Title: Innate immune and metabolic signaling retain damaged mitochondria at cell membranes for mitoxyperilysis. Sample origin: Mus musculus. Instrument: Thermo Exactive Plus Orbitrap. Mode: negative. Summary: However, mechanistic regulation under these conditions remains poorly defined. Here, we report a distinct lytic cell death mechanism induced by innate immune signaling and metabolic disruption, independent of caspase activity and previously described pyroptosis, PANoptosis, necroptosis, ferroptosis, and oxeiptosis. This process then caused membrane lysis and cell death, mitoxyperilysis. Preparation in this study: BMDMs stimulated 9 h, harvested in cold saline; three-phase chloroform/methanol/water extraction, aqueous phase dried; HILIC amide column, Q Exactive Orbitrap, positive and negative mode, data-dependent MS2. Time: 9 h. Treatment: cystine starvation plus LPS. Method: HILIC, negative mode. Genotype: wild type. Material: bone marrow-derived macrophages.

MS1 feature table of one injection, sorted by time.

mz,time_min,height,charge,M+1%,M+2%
505.115,18.40,5.8e4,-,-,-
225.099,18.44,7.4e5,-,-,-
314.013,18.44,6.3e5,-,-,-
417.998,18.44,6.3e5,-,-,-
396.017,18.44,4.0e5,-,-,-
664.009,18.44,4.0e5,-,-,-
210.029,18.44,3.9e5,-,-,-
582.005,18.44,3.5e5,-,-,-
746.012,18.44,2.7e5,-,-,-
272.172,18.44,2.4e5,-,-,-
335.995,18.44,2.0e5,-,-,-
724.534,18.44,1.8e5,-,-,-
87.009,18.44,1.5e5,-,-,-
80.925,18.44,1.4e5,-,-,-
865.033,18.44,1.3e5,-,-,-
785.520,18.44,7.1e4,-,-,-
505.768,18.44,7.0e4,-,-,-
91.633,18.48,4.6e5,-,-,-
260.089,18.48,4.2e5,-,-,-
140.973,18.48,2.7e5,-,-,-
783.029,18.48,2.5e5,-,-,-
140.009,18.48,1.2e5,-,-,-
284.962,18.48,5.2e4,-,-,-
112.051,18.52,2.3e5,-,-,-
185.112,18.52,1.9e5,-,-,-
97.027,18.52,1.7e5,-,-,-
632.042,18.52,1.4e5,-,-,-
140.987,18.52,6.6e4,-,-,-
82.003,18.56,4.0e5,-,-,-
140.992,18.56,1.2e5,-,-,-
340.916,18.56,5.5e4,-,-,-
341.026,18.60,3.2e5,-,-,-
203.067,18.60,3.2e5,-,-,-
144.025,18.60,1.9e5,-,-,-
609.017,18.60,1.8e5,-,-,-
289.033,18.60,1.8e5,-,-,-
797.547,18.60,1.4e5,-,-,-
63.169,18.60,5.2e4,-,-,-
64.808,18.60,3.5e4,-,-,-
141.000,18.64,4.8e5,-,-,-
549.037,18.64,4.2e5,-,-,-
141.036,18.64,4.1e5,-,-,-
275.088,18.64,3.3e5,-,-,-
445.010,18.64,3.1e5,-,-,-
200.973,18.64,3.1e5,-,-,-
838.550,18.64,3.0e5,-,-,-
401.042,18.64,1.7e5,-,-,-
756.044,18.64,1.6e5,-,-,-
140.970,18.64,1.4e5,-,-,-
129.092,18.64,1.4e5,-,-,-
180.957,18.64,1.4e5,-,-,-
776.002,18.64,5.9e4,-,-,-
141.237,18.64,5.9e4,-,-,-
179.976,18.64,4.6e4,-,-,-
338.066,18.67,2.8e5,-,-,-
91.633,18.67,2.7e5,-,-,-
735.028,18.67,2.4e5,-,-,-
642.992,18.67,5.8e4,-,-,-
210.008,18.67,5.6e4,-,-,-
649.010,18.67,5.5e4,-,-,-
211.061,18.67,5.5e4,-,-,-
62.187,18.67,3.8e4,-,-,-
188.068,18.71,5.4e5,-,-,-
856.008,18.71,1.9e5,-,-,-
562.989,18.71,5.5e4,-,-,-
93.035,18.71,4.4e4,-,-,-
140.999,18.75,4.0e5,-,-,-
140.972,18.75,2.5e5,-,-,-
127.996,18.75,2.2e5,-,-,-
147.946,18.75,2.0e5,-,-,-
800.052,18.75,1.9e5,-,-,-
574.994,18.75,1.7e5,-,-,-
477.988,18.75,1.2e5,-,-,-
215.010,18.75,1.1e5,-,-,-
326.170,18.79,5.8e5,-,-,-
244.166,18.79,5.1e5,-,-,-
692.976,18.79,4.7e5,-,-,-
261.072,18.79,3.1e5,-,-,-
141.036,18.79,2.6e5,-,-,-
744.015,18.79,1.9e5,-,-,-
283.054,18.79,1.4e5,-,-,-
75.008,18.79,1.4e5,-,-,-
879.007,18.79,1.4e5,-,-,-
346.112,18.79,1.3e5,-,-,-
490.176,18.79,1.3e5,-,-,-
620.025,18.79,1.2e5,-,-,-
156.912,18.79,1.2e5,-,-,-
305.077,18.79,9.2e4,-,-,-
226.027,18.79,6.7e4,-,-,-
117.019,18.79,4.7e4,-,-,-
106.271,18.79,4.3e4,-,-,-
115.076,18.83,1.7e5,-,-,-
839.050,18.83,1.2e5,-,-,-
264.108,18.83,9.3e4,-,-,-
879.508,18.83,5.6e4,-,-,-
305.162,18.83,3.8e4,-,-,-
127.897,18.87,4.9e4,-,-,-
423.150,18.91,2.8e5,-,-,-
774.003,18.91,2.0e5,-,-,-
284.125,18.91,1.5e5,-,-,-
739.001,18.91,1.4e5,-,-,-
323.028,18.91,1.2e5,-,-,-
141.043,18.91,9.4e4,-,-,-
141.053,18.91,9.4e4,-,-,-
128.005,18.91,5.2e4,-,-,-
341.146,18.95,4.8e5,-,-,-
505.152,18.95,2.1e5,-,-,-
857.002,18.95,1.9e5,-,-,-
587.156,18.95,1.8e5,-,-,-
283.979,18.95,4.6e4,-,-,-
140.797,18.95,4.5e4,-,-,-
141.061,18.99,2.4e5,-,-,-
310.991,18.99,1.4e5,-,-,-
171.103,18.99,8.7e4,-,-,-
318.511,19.03,8.4e5,-,-,-
329.503,19.03,5.3e5,-,-,-
236.077,19.03,1.9e5,-,-,-
821.006,19.03,1.1e5,-,-,-
390.000,19.03,5.2e4,-,-,-
127.040,19.03,3.1e4,-,-,-
396.981,19.07,3.0e5,-,-,-
341.109,19.07,2.8e5,-,-,-
471.121,19.07,2.7e5,-,-,-
560.988,19.07,1.9e5,-,-,-
553.123,19.07,1.9e5,-,-,-
141.062,19.07,1.7e5,-,-,-
403.134,19.07,1.4e5,-,-,-
140.983,19.07,1.3e5,-,-,-
141.041,19.07,1.1e5,-,-,-
319.013,19.07,1.1e5,-,-,-
611.993,19.07,1.0e5,-,-,-
678.059,19.07,8.8e4,-,-,-
134.866,19.07,8.6e4,-,-,-
504.995,19.07,5.5e4,-,-,-
221.066,19.07,5.3e4,-,-,-
318.080,19.07,5.0e4,-,-,-
141.035,19.11,3.2e5,-,-,-
319.094,19.11,1.1e5,-,-,-
292.010,19.11,9.9e4,-,-,-
479.988,19.11,4.5e4,-,-,-
387.107,19.11,4.4e4,-,-,-
274.152,19.15,2.6e5,-,-,-
279.450,19.15,1.7e5,-,-,-
482.254,19.15,1.0e5,-,-,-
411.100,19.15,9.9e4,-,-,-
586.926,19.15,9.7e4,-,-,-
386.943,19.15,8.5e4,-,-,-
448.131,19.15,5.1e4,-,-,-
347.011,19.15,4.5e4,-,-,-
187.098,19.15,4.0e4,-,-,-
693.980,19.15,3.9e4,-,-,-
741.074,19.19,6.4e5,3,89,-
141.035,19.19,3.0e5,-,-,-
314.978,19.19,3.0e5,-,-,-
427.019,19.19,1.8e5,-,-,-
642.992,19.19,1.5e5,-,-,-
509.021,19.19,1.4e5,-,-,-
117.976,19.19,1.3e5,-,-,-
168.043,19.19,1.1e5,-,-,-
364.060,19.19,9.6e4,-,-,-
398.982,19.19,9.2e4,-,-,-
304.966,19.19,4.1e4,-,-,-
318.974,19.19,3.7e4,-,-,-
748.737,19.22,1.5e5,3,110,-
342.200,19.22,1.2e5,-,-,-
410.987,19.22,9.5e4,-,-,-
366.129,19.22,7.2e4,-,-,-
225.099,19.27,4.7e5,-,-,-
544.188,19.27,4.3e5,1,28,-
525.143,19.27,3.7e5,-,-,-
425.130,19.27,3.5e5,1,26,-
686.215,19.27,3.3e5,1,35,-
383.119,19.27,2.8e5,1,12,-
547.125,19.27,2.5e5,-,-,-
465.122,19.27,2.1e5,-,-,-
768.219,19.27,1.7e5,-,-,-
442.017,19.27,1.6e5,-,-,-
307.102,19.27,1.4e5,-,-,-
607.147,19.27,1.4e5,-,-,-
580.166,19.27,1.3e5,-,-,-
112.052,19.27,1.3e5,-,-,-
422.920,19.27,1.1e5,-,-,-
113.024,19.27,1.1e5,-,-,-
689.152,19.27,1.0e5,-,-,-
313.981,19.27,1.0e5,-,-,-
316.979,19.27,9.1e4,-,-,-
586.025,19.27,8.4e4,-,-,-
342.895,19.27,8.3e4,-,-,-
149.061,19.27,8.2e4,-,-,-
138.020,19.27,4.9e4,-,-,-
516.012,19.27,4.4e4,-,-,-
879.969,19.27,3.6e4,-,-,-
736.017,19.30,7.2e5,-,-,-
656.998,19.30,1.2e5,-,-,-
233.978,19.30,8.7e4,-,-,-
402.037,19.30,8.5e4,-,-,-
485.980,19.30,8.4e4,-,-,-
482.980,19.30,8.1e4,-,-,-
633.957,19.30,7.6e4,-,-,-
424.899,19.30,7.6e4,-,-,-
